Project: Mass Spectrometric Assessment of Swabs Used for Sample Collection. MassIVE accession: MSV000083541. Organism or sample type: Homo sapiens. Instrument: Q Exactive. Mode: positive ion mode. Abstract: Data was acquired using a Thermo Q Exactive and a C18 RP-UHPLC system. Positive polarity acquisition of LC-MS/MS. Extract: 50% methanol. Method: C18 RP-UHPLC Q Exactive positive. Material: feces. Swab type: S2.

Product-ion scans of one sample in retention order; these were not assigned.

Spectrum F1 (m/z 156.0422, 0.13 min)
72.937 [500]
74.097 [210]
90.948 [217]
108.959 [30]
113.964 [803]
115.964 [68]
130.063 [83]
131.974 [471]
132.959 [102]
156.042 [999]

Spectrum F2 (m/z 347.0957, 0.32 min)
69.034 [66]
73.029 [58]
85.029 [115]
97.029 [92]
127.039 [58]
145.035 [84]
185.092 [60]
197.067 [102]
241.056 [62]
347.096 [999]

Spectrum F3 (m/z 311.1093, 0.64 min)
84.081 [64]
87.044 [105]
96.044 [83]
101.060 [53]
187.028 [117]
194.080 [58]
292.117 [66]
293.150 [74]
293.184 [56]
311.112 [999]

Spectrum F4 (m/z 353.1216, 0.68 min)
84.081 [60]
112.072 [61]
126.920 [59]
136.076 [67]
164.835 [64]
353.122 [999]

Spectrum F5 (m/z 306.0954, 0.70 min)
72.081 [191]
81.034 [248]
100.076 [195]
123.044 [174]
160.062 [192]
185.137 [269]
207.113 [232]
259.116 [324]
288.122 [205]
306.095 [999]

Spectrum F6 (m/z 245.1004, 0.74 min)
82.065 [43]
84.045 [42]
86.060 [41]
86.097 [39]
87.045 [38]
94.065 [37]
98.060 [43]
123.044 [67]
226.109 [36]
245.100 [999]

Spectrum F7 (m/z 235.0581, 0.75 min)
87.045 [60]
95.049 [44]
133.065 [57]
175.076 [50]
188.926 [43]
193.930 [63]
207.032 [44]
213.025 [48]
219.125 [43]
235.058 [999]

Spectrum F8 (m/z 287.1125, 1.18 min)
86.924 [36]
95.050 [34]
104.107 [47]
229.068 [75]
231.975 [42]
241.074 [44]
245.012 [33]
254.981 [35]
259.086 [41]
287.113 [999]

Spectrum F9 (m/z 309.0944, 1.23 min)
133.101 [56]
178.840 [54]
229.039 [235]
287.013 [47]
309.095 [999]

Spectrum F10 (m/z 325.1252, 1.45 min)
81.034 [64]
83.060 [42]
101.929 [52]
125.866 [48]
237.272 [55]
250.899 [50]
307.116 [62]
307.150 [59]
321.868 [55]
325.126 [999]

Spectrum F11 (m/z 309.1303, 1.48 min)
81.070 [27]
148.094 [29]
309.131 [999]

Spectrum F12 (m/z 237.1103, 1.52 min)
109.065 [67]
135.080 [48]
163.113 [37]
191.070 [46]
192.105 [38]
208.097 [40]
216.093 [37]
219.102 [46]
225.013 [40]
237.110 [999]

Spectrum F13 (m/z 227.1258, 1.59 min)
95.050 [50]
110.060 [62]
125.060 [63]
125.096 [56]
126.055 [71]
136.904 [63]
167.070 [96]
181.050 [46]
208.103 [55]
227.126 [999]

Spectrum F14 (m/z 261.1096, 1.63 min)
123.081 [93]
138.951 [46]
243.113 [45]
261.108 [999]

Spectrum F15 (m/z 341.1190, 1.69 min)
52.972 [22]
100.979 [24]
268.089 [27]
323.149 [31]
341.119 [999]

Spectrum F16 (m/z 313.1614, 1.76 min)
72.081 [59]
74.987 [58]
151.039 [410]
313.162 [999]

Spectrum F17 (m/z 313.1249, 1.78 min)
73.002 [65]
151.039 [464]
181.084 [92]
313.125 [999]

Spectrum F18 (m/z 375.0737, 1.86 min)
121.065 [33]
233.011 [999]
251.021 [39]
313.072 [219]
375.073 [74]

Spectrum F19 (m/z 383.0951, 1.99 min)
62.921 [64]
108.903 [70]
302.969 [78]
344.016 [79]
383.094 [999]

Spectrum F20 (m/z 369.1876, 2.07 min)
86.097 [20]
101.059 [24]
110.071 [21]
157.965 [20]
181.050 [21]
197.897 [19]
217.011 [26]
274.206 [18]
351.180 [29]
369.190 [999]

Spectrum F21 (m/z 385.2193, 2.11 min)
64.970 [545]
67.055 [460]
70.065 [999]
75.074 [537]
84.081 [507]
217.825 [607]
243.054 [810]
249.113 [705]
254.768 [606]
273.723 [711]

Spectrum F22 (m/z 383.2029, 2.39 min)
70.065 [30]
72.081 [27]
84.081 [36]
87.044 [32]
95.085 [26]
102.055 [36]
243.056 [39]
252.135 [45]
365.159 [46]
383.207 [999]

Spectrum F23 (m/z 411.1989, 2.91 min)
70.065 [28]
81.070 [17]
83.049 [15]
84.081 [24]
85.065 [15]
121.065 [25]
125.097 [15]
203.144 [15]
393.232 [27]
411.199 [999]

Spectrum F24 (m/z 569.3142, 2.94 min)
249.112 [100]
569.315 [999]

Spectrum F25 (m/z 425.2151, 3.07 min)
70.066 [102]
84.081 [66]
86.097 [72]
99.044 [74]
109.065 [87]
125.096 [77]
149.060 [72]
167.069 [66]
181.050 [96]
425.209 [999]

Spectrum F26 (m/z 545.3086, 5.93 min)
69.070 [77]
89.060 [69]
97.102 [76]
105.034 [87]
107.086 [67]
109.101 [64]
123.081 [66]
149.060 [65]
429.260 [85]
545.310 [999]

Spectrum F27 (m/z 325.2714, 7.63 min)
81.070 [33]
95.086 [49]
162.868 [19]
178.888 [25]
186.222 [27]
205.842 [22]
292.684 [19]
325.272 [999]

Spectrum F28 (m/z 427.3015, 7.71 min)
69.070 [86]
71.086 [73]
81.070 [112]
83.086 [69]
85.101 [90]
97.101 [82]
290.292 [65]
409.348 [100]
412.858 [61]
427.302 [999]

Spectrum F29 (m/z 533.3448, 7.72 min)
57.070 [81]
59.050 [217]
184.894 [42]
533.344 [999]

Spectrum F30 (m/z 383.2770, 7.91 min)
57.070 [39]
64.890 [21]
65.994 [23]
81.070 [24]
128.107 [32]
145.043 [31]
383.276 [999]

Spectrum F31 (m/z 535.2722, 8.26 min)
57.070 [34]
71.086 [65]
85.101 [35]
114.997 [35]
335.220 [43]
535.271 [999]

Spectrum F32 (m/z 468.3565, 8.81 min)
57.070 [56]
71.086 [78]
123.963 [41]
186.065 [73]
187.036 [47]
267.875 [47]
368.169 [51]
396.340 [50]
456.519 [53]
468.358 [999]

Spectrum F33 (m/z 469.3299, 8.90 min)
75.929 [38]
94.918 [40]
187.037 [999]
294.752 [41]
469.326 [336]

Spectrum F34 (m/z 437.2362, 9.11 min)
59.050 [315]
71.086 [66]
98.984 [454]
203.978 [55]
437.236 [999]
